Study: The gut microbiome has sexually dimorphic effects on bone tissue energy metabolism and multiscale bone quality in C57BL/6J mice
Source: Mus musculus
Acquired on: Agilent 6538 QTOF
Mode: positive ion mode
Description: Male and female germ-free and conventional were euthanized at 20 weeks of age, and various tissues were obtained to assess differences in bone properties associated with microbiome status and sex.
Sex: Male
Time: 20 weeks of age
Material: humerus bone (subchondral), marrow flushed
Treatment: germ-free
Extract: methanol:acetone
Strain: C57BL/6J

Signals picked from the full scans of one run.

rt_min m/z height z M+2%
3.64 137.110 1.4e4 - -
3.64 148.110 1.4e4 - -
3.66 586.354 1.4e5 2 -
3.66 617.867 1.2e4 - -
3.68 102.088 6.2e4 - -
3.68 588.343 1.7e4 2 -
3.75 104.104 4.8e6 1 -
3.75 112.895 8.7e4 - -
3.75 114.891 4.4e4 - -
3.79 1165.695 2.1e4 1 28
3.82 594.340 1.8e5 2 -
3.82 602.328 1.0e5 2 -
3.82 120.101 3.1e4 - -
3.82 596.334 2.5e4 2 -
3.82 628.336 1.2e4 2 -
3.84 112.046 4.4e4 - -
3.86 206.170 4.2e4 - -
3.86 282.043 3.2e4 - -
3.88 629.305 2.1e5 1 13
3.88 613.328 1.4e5 1 9
3.88 266.068 2.7e4 - -
3.88 162.123 1.7e4 - -
3.91 250.196 5.7e4 - -
3.91 232.891 1.4e4 - -
3.91 122.923 1.3e4 - -
3.93 655.349 1.2e4 2 -
3.98 138.097 2.9e4 - -
4.00 192.010 3.8e4 - -
4.00 176.035 2.7e4 - -
4.00 618.343 2.3e4 2 -
4.00 669.302 1.5e4 - -
4.00 207.982 1.3e4 - -
4.02 616.355 1.6e5 2 -
4.02 624.341 1.4e5 2 -
4.02 608.369 6.4e4 2 -
4.02 650.346 1.3e4 - -
4.02 626.829 1.2e4 - -
4.02 610.352 1.2e4 - -
4.04 130.155 1.1e5 1 -
4.04 136.045 1.5e4 - -
4.04 1209.716 1.4e4 1 -
4.04 613.880 1.1e4 - -
4.07 132.075 1.1e5 1 -
4.07 294.221 1.1e4 - -
4.09 148.000 3.6e4 - -
4.09 126.019 2.6e4 - -
4.09 316.980 2.2e4 - -
4.09 479.942 1.5e4 - -
4.09 154.056 1.3e4 - -
4.09 316.206 1.2e4 - -
4.11 169.983 1.2e5 - -
4.11 657.363 8.6e4 1 8
4.11 185.958 8.5e4 - -
4.11 332.953 3.0e4 - -
4.11 348.923 2.0e4 - -
4.11 340.176 1.9e4 2 -
4.11 463.970 1.2e4 - -
4.13 673.330 2.3e5 1 14
4.13 657.354 8.9e4 1 8
4.18 150.123 2.3e4 - -
4.20 713.326 1.9e4 1 -
4.20 640.354 1.8e4 2 -
4.20 121.086 1.1e4 - -
4.23 103.952 8.8e4 - -
4.23 630.378 2.9e4 2 -
4.25 646.352 1.6e5 2 -
4.25 638.367 1.1e5 2 -
4.25 136.110 6.5e4 - -
4.25 167.152 2.6e4 - -
4.25 635.891 1.7e4 2 -
4.25 649.903 1.5e4 2 -
4.29 102.127 3.0e5 1 -
4.34 105.951 4.2e4 - -
4.36 717.353 1.5e5 1 17
4.36 201.928 7.3e4 - -
4.36 203.929 1.5e4 - -
4.36 321.928 1.2e4 - -
4.38 701.385 3.9e4 - -
4.38 122.923 1.8e4 - -
4.38 362.189 1.7e4 - -
4.38 662.366 1.1e4 2 -
4.38 370.175 1.1e4 - -
4.43 104.250 1.5e4 - -
4.43 106.108 1.2e4 - -
4.45 250.196 1.2e5 1 -
4.45 668.367 1.2e5 2 -
4.45 206.170 5.4e4 - -
4.45 162.109 4.2e4 - -
4.45 207.982 3.0e4 - -
4.45 192.034 2.1e4 - -
4.45 208.007 1.5e4 - -
4.45 139.121 1.3e4 - -
4.45 757.353 1.3e4 - -
4.45 339.003 1.3e4 - -
4.45 671.914 1.2e4 2 -
4.45 104.282 1.2e4 - -
4.48 132.099 1.3e5 1 -
4.48 660.380 7.0e4 2 -
4.48 294.221 6.8e4 - -
4.48 192.121 6.6e4 - -
4.48 192.010 6.1e4 - -
4.48 176.035 5.2e4 - -
4.48 176.062 3.0e4 - -
4.48 222.164 2.9e4 - -
4.48 657.898 2.7e4 2 -
4.48 114.062 2.1e4 - -
4.48 652.397 1.9e4 2 -
4.48 649.912 1.3e4 2 -
4.48 146.056 1.2e4 - -
4.50 266.193 6.4e4 - -
4.50 288.174 5.8e4 - -
4.50 348.169 5.5e4 1 -
4.50 188.065 4.6e4 - -
4.50 304.147 2.6e4 - -
4.50 338.247 1.7e4 - -
4.52 332.198 1.4e5 1 -
4.52 310.218 6.9e4 - -
4.52 176.159 4.4e4 - -
4.54 354.244 3.1e4 - -
4.54 226.037 2.0e4 - -
4.54 210.043 1.7e4 - -
4.54 436.224 1.5e4 - -
4.54 242.012 1.4e4 - -
4.57 376.221 3.0e4 - -
4.63 761.388 7.1e4 1 19
4.63 690.376 4.1e4 2 -
4.63 392.688 1.2e4 - -
4.66 170.028 7.7e4 - -
4.66 154.056 7.1e4 - -
4.66 136.045 6.4e4 - -
4.66 745.408 6.0e4 1 -
4.66 384.196 5.5e4 2 -
4.66 671.923 2.3e4 2 -
4.66 679.916 2.2e4 2 -
4.66 229.149 2.2e4 - -
4.68 132.075 4.2e5 1 -
4.68 682.394 7.8e4 2 -
4.68 674.405 5.9e4 2 -
4.68 208.112 1.1e4 - -
4.70 203.135 1.9e4 - -
4.72 120.078 4.8e5 1 -
4.72 103.053 9.4e4 1 -
4.72 166.083 3.7e4 - -
4.72 107.045 2.6e4 - -
4.72 118.082 1.8e4 - -
4.72 131.046 1.4e4 - -
4.72 365.100 1.3e4 - -
4.72 162.123 1.2e4 - -
4.75 136.074 1.3e5 1 -
4.75 123.042 6.5e4 - -
4.75 165.050 5.5e4 - -
4.75 119.048 3.4e4 - -
4.75 182.075 2.9e4 - -
4.75 226.043 2.4e4 - -
4.75 147.041 2.0e4 - -
4.75 748.516 1.6e4 - -
4.77 376.187 5.6e4 1 -
4.77 172.130 4.9e4 - -
4.77 205.153 1.6e4 - -
4.77 724.516 1.4e4 - -
4.77 137.106 1.3e4 - -
4.79 100.109 1.1e5 1 -
4.79 387.277 3.5e4 - -
4.79 792.543 3.3e4 1 21
4.79 129.098 2.3e4 - -
4.79 790.527 1.7e4 1 -
4.79 133.028 1.4e4 - -
4.79 788.514 1.3e4 - -
4.79 814.527 1.3e4 - -
4.82 764.510 2.5e4 1 -
4.82 398.270 1.5e4 - -
4.82 768.544 1.4e4 1 -
4.84 365.293 4.5e4 1 -
4.84 485.351 1.5e4 1 -
4.84 174.143 1.2e4 - -
4.86 712.388 1.2e4 1 -
4.88 406.214 8.7e4 2 -
4.88 696.420 5.7e4 2 -
4.88 789.433 5.2e4 1 -
4.88 704.409 4.7e4 2 -
4.88 102.053 2.8e4 - -
4.88 693.944 2.4e4 2 -
4.88 805.411 2.4e4 - -
4.88 414.698 1.4e4 2 -
4.88 471.945 1.3e4 3 -
4.88 701.928 1.1e4 2 -
4.91 214.003 3.6e4 - -
4.91 192.020 1.9e4 - -
4.91 130.048 1.6e4 - -
4.91 229.976 1.4e4 - -
4.91 148.055 1.1e4 - -
5.00 138.097 1.0e5 - -
5.00 164.024 4.0e4 - -
5.00 130.084 2.3e4 - -
5.00 179.997 1.8e4 - -
5.00 152.115 1.3e4 - -
5.00 357.209 1.2e4 - -
5.02 124.082 1.4e6 1 -
5.02 122.068 1.8e4 - -
5.09 718.434 4.5e4 2 -
